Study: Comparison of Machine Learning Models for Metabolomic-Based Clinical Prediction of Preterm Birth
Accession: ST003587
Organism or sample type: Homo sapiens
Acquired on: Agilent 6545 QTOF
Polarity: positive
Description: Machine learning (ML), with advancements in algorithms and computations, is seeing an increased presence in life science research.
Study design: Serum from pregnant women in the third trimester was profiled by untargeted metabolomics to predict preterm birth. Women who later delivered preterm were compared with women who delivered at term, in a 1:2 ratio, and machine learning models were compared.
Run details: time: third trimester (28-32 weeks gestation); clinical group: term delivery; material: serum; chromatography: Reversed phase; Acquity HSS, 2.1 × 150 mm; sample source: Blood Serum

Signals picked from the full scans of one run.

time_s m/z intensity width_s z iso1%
236 147.040 1.3e3 2 - -
236 445.230 1.2e3 5 - -
236 225.159 1.2e3 4 - -
236 125.541 6.7e2 6 - -
237 194.117 1.5e3 4 - -
237 478.250 1.3e3 7 - -
237 122.096 3.2e3 7 - -
237 265.153 7.4e2 4 - -
237 172.097 6.6e2 3 - -
237 413.214 5.5e2 4 - -
237 239.125 2.1e3 4 - -
237 176.068 2.0e3 4 - -
237 195.063 1.6e3 8 - -
237 303.131 1.5e3 4 - -
237 255.170 1.2e3 3 - -
237 344.226 9.8e2 3 - -
237 160.133 8.3e2 3 - -
237 241.067 7.1e2 4 - -
237 471.256 5.3e2 26 - -
238 101.020 9.7e2 3 - -
238 345.177 9.2e2 4 - -
238 320.124 6.2e2 5 - -
238 170.081 9.8e2 3 - -
238 192.063 3.7e3 3 - -
238 163.038 1.4e3 4 - -
238 263.073 1.1e3 4 - -
238 124.075 7.5e2 4 - -
239 211.057 1.5e3 5 - -
239 499.250 1.0e3 5 1 38
239 207.066 6.8e2 2 - -
239 203.028 6.7e2 5 - -
239 269.185 5.4e2 3 - -
239 183.101 3.4e3 7 1 11
239 654.346 1.5e3 6 1 38
239 590.322 7.4e2 19 - -
239 284.159 7.0e2 5 - -
240 183.062 1.7e3 4 - -
240 386.203 1.7e3 12 - -
240 360.194 9.3e2 3 - -
240 222.110 5.3e2 5 - -
240 764.429 1.8e3 5 - -
240 427.230 6.6e2 8 - -
240 189.013 1.1e3 4 - -
240 158.048 7.8e2 4 - -
240 137.534 5.8e2 3 - -
240 265.104 5.8e2 11 - -
241 559.308 2.2e3 16 - -
241 305.147 1.3e3 3 - -
241 154.049 9.9e2 4 - -
241 363.161 1.6e3 3 - -
241 151.073 1.3e3 3 - -
241 158.117 8.9e2 7 - -
241 557.293 7.7e2 19 - -
241 444.245 5.9e2 21 - -
241 603.333 5.9e2 15 - -
241 198.110 1.1e3 6 - -
241 290.158 7.7e2 4 - -
241 192.100 6.9e2 17 - -
242 255.120 3.2e3 12 - -
242 226.106 9.4e2 7 - -
242 307.161 7.5e2 5 - -
242 223.152 7.0e2 5 - -
242 204.158 5.4e2 5 - -
242 728.382 1.6e3 5 1 37
242 95.085 9.8e2 9 - -
242 97.065 8.5e2 7 - -
242 227.125 5.9e2 4 - -
242 267.083 5.6e2 15 - -
242 700.387 3.0e3 11 1 35
242 667.377 1.2e3 8 - -
242 277.117 6.4e2 4 - -
242 293.146 5.6e2 5 - -
243 303.138 5.9e2 5 - -
243 189.050 1.7e3 3 - -
243 196.058 1.7e3 4 - -
243 213.073 1.1e3 3 - -
243 536.270 9.0e2 3 1 33
243 525.284 7.4e2 6 - -
243 190.083 6.8e2 4 - -
243 631.329 5.7e2 14 - -
244 183.033 6.6e2 4 - -
244 281.134 5.5e2 10 - -
244 251.088 5.8e2 9 - -
244 165.048 1.5e3 4 - -
244 463.289 8.9e2 3 - -
245 524.282 1.8e3 7 - -
245 196.097 1.6e3 2 - -
245 616.368 1.2e3 12 - -
245 115.040 7.7e2 6 - -
245 293.185 1.2e3 3 1 27
245 366.237 3.9e3 3 - -
245 100.075 1.8e3 6 - -
245 211.057 1.2e3 4 - -
245 169.084 7.6e2 10 - -
245 202.596 6.0e2 2 - -
245 155.106 5.3e2 7 - -
246 297.129 2.0e3 7 - -
246 414.198 9.4e2 4 - -
246 128.107 9.0e2 4 - -
246 308.688 8.0e2 10 - -
246 214.180 7.5e2 3 - -
246 275.079 9.6e2 6 - -
247 235.070 1.2e3 5 - -
247 640.359 2.2e3 14 - -
247 594.324 2.1e3 14 - -
247 612.334 9.9e2 17 - -
247 211.143 7.8e2 4 - -
247 138.054 6.9e2 4 - -
247 316.685 6.4e2 4 - -
247 237.073 6.1e2 12 - -
247 160.036 5.3e2 4 - -
247 441.245 1.9e3 6 - -
247 289.151 1.1e3 20 - -
247 398.203 7.6e2 11 - -
247 442.243 5.7e2 6 - -
248 632.361 7.7e2 5 - -
248 264.123 6.7e2 4 - -
248 255.083 1.5e3 5 - -
248 243.083 8.8e2 4 - -
248 487.279 7.7e2 5 - -
248 177.050 5.4e2 5 - -
248 595.326 6.9e2 16 - -
248 601.318 6.6e2 10 - -
249 251.124 2.9e3 3 - -
249 153.090 6.5e2 6 - -
249 254.136 6.3e2 4 - -
249 129.090 5.6e2 6 - -
249 186.068 1.7e3 3 - -
249 202.083 1.4e3 3 - -
249 177.100 9.4e2 3 - -
249 95.049 8.8e2 4 - -
249 322.211 5.3e2 8 - -
249 163.073 3.0e3 3 - -
249 203.138 1.5e3 3 - -
249 201.110 1.3e3 3 - -
249 141.091 1.1e3 3 - -
250 245.185 2.7e3 3 1 12
250 753.449 1.7e3 2 1 44
250 263.138 8.4e2 3 - -
250 202.596 6.6e2 4 - -
251 185.078 2.7e3 4 - -
251 257.098 2.3e3 3 - -
251 221.128 2.1e3 3 - -
251 205.084 1.3e3 4 - -
251 299.108 5.9e2 4 - -
251 213.073 2.6e3 3 - -
251 509.271 9.0e2 19 1 32
251 253.153 8.1e2 6 - -
251 305.146 7.5e2 3 - -
251 207.099 1.2e3 6 - -
251 223.059 8.4e2 4 - -
251 152.036 6.7e2 3 - -
251 472.240 6.5e2 7 - -
251 550.259 5.6e2 3 - -
252 263.052 3.7e3 3 - -
252 333.148 2.1e3 4 1 17
252 149.023 7.7e2 4 - -
252 114.128 7.1e2 3 - -
252 125.059 5.8e2 7 - -
252 372.496 5.6e2 3 - -
252 105.033 4.1e3 4 1 9
252 626.350 3.7e3 18 1 28
252 180.065 2.7e3 4 - -
252 202.047 1.6e3 4 - -
252 160.133 1.4e3 3 - -
252 839.450 1.0e3 18 - -
252 224.029 9.1e2 3 - -
252 218.063 7.7e2 3 - -
252 291.167 1.4e3 6 - -
253 345.178 9.0e2 6 - -
253 123.091 5.4e2 55 - -
253 350.206 6.6e2 4 - -
253 197.115 1.4e3 6 - -
253 407.187 1.0e3 4 - -
253 778.445 8.5e2 12 - -
253 498.274 5.9e2 20 - -
253 193.143 1.6e3 6 - -
253 227.149 1.2e3 3 - -
253 610.319 8.1e2 7 - -
253 742.397 6.2e2 13 - -
254 269.135 3.2e3 4 1 16
254 811.455 3.0e3 11 1 38
254 364.221 1.0e3 15 2 51
254 727.435 6.7e2 12 - -
254 362.240 1.8e3 3 1 17
254 415.511 1.3e3 3 3 75
254 513.302 8.3e2 3 - -
254 402.862 5.6e2 4 3 82
254 797.439 5.5e2 13 - -
254 670.376 2.5e3 14 - -
254 235.094 1.5e3 8 - -
254 217.098 1.4e3 4 - -
254 287.144 9.4e2 5 - -
254 294.085 9.0e2 6 - -
254 116.106 7.3e2 4 - -
254 622.762 5.9e2 3 2 42
254 380.252 5.6e2 3 - -
254 116.550 5.3e2 7 - -
255 723.402 1.1e3 12 - -
255 614.779 1.1e3 3 2 84
